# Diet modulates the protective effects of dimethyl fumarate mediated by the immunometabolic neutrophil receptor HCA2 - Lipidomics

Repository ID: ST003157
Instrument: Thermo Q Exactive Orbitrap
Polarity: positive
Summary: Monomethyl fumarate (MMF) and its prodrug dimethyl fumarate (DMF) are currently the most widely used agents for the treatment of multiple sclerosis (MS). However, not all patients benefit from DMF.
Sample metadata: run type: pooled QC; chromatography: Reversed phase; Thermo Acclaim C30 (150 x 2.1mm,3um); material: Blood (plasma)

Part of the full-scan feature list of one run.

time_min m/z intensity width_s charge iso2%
9.54 1604.165 6.3e6 38 1 -
9.54 1549.191 5.4e6 17 - -
9.54 603.534 4.4e6 14 - -
9.54 1639.152 4.4e6 14 - -
9.54 1604.647 1.2e6 24 - -
9.59 1600.166 7.3e6 21 1 78
9.59 1499.174 6.5e6 17 - -
9.59 1645.109 5.1e6 14 1 -
9.59 751.600 4.6e6 14 - -
9.59 784.682 3.6e6 28 - -
9.59 1717.121 3.4e6 14 1 67
9.59 1501.097 2.9e6 18 - -
9.59 1663.153 2.9e6 14 - -
9.59 1679.141 1.5e6 17 1 -
9.59 2529.723 1.2e6 14 - -
9.59 2111.422 1.1e6 17 - -
9.65 909.545 1.3e7 17 1 16
9.65 1554.146 1.2e7 17 1 -
9.65 1530.145 9.1e6 17 1 50
9.65 1797.102 3.5e6 14 - -
9.65 1626.181 3.4e6 14 1 -
9.65 341.304 3.2e6 14 - -
9.65 1633.124 2.7e6 28 1 -
9.65 716.558 1.8e6 35 - -
9.65 1504.132 1.5e6 21 1 -
9.65 2480.723 1.1e6 14 - -
9.72 1576.164 1.2e7 17 1 39
9.72 1574.149 7.7e6 17 1 -
9.72 601.518 7.7e6 15 1 -
9.72 1721.155 5.9e6 17 1 61
9.72 1519.178 5.2e6 15 - -
9.72 1668.195 4.1e6 14 - -
9.72 1693.121 3.4e6 21 1 -
9.72 1525.190 1.2e6 17 - -
9.77 743.608 1.4e6 14 - -
9.77 931.524 1.4e6 18 - -
9.77 769.553 6.9e5 13 - -
9.83 856.582 1.3e7 27 1 -
9.83 1580.163 1.3e7 17 1 59
9.83 1606.177 8.5e6 17 1 39
9.83 774.544 4.2e6 13 1 -
9.83 788.556 4.1e6 17 1 -
9.83 1630.178 3.7e6 21 1 -
9.83 1628.161 3.0e6 10 - -
9.83 1659.145 2.1e6 20 1 78
9.83 1684.140 2.1e6 21 - -
9.83 1638.144 1.3e6 31 - -
9.83 1743.141 1.1e6 13 1 -
9.83 843.584 6.6e5 14 - -
9.89 829.618 9.2e6 17 1 13
9.89 863.563 7.0e6 17 1 -
9.89 885.546 5.7e6 14 1 -
9.89 1648.142 4.0e6 14 1 -
9.89 844.583 2.5e6 20 - -
9.89 1669.118 1.8e6 14 1 -
9.89 1565.122 1.6e6 27 - -
9.89 814.571 1.5e6 20 - -
9.89 1682.125 1.4e6 17 - -
9.94 780.552 1.1e7 27 1 -
9.94 1447.031 5.9e6 13 1 54
9.94 1473.044 3.8e6 13 1 -
9.94 812.546 3.5e6 14 1 -
9.94 844.622 3.2e6 13 1 -
9.94 804.613 3.2e6 14 1 -
9.94 907.528 2.3e6 14 - -
9.94 740.558 1.3e6 20 - -
10.01 711.566 1.3e7 13 1 -
10.01 723.511 1.1e7 13 - -
10.01 570.547 7.7e6 13 1 -
10.01 1469.013 6.4e6 13 1 64
10.01 1197.879 5.7e6 13 - -
10.01 625.519 4.5e6 16 - -
10.01 1495.027 4.1e6 13 1 59
10.01 701.409 3.7e6 13 - -
10.01 804.553 3.2e6 20 1 -
10.01 1481.016 2.1e6 13 - -
10.01 828.549 6.5e5 20 - -
10.06 750.544 8.5e6 29 1 -
10.06 764.558 5.4e6 13 - -
10.06 1458.016 3.9e6 13 1 61
10.06 651.535 3.8e6 17 1 -
10.06 886.631 2.8e6 17 1 -
10.06 682.539 2.5e6 13 - -
10.06 1435.032 2.3e6 13 1 -
10.06 609.524 2.1e6 13 - -
10.06 867.585 1.7e6 13 - -
10.10 862.555 4.7e6 13 - -
10.10 1548.129 1.2e6 13 - -
10.16 1562.188 6.4e6 10 - -
10.16 820.579 3.8e6 35 - -
10.16 1576.161 3.6e6 15 1 -
10.16 1526.149 2.4e6 13 - -
10.16 792.552 2.3e6 13 1 -
10.16 900.570 2.1e6 31 - -
10.16 768.533 1.7e6 13 - -
10.16 1191.362 1.5e6 10 - -
10.16 1210.866 1.0e6 27 2 -
10.22 1582.181 1.0e7 18 1 60
10.22 784.510 6.7e6 15 1 -
10.22 1508.104 6.1e6 12 - -
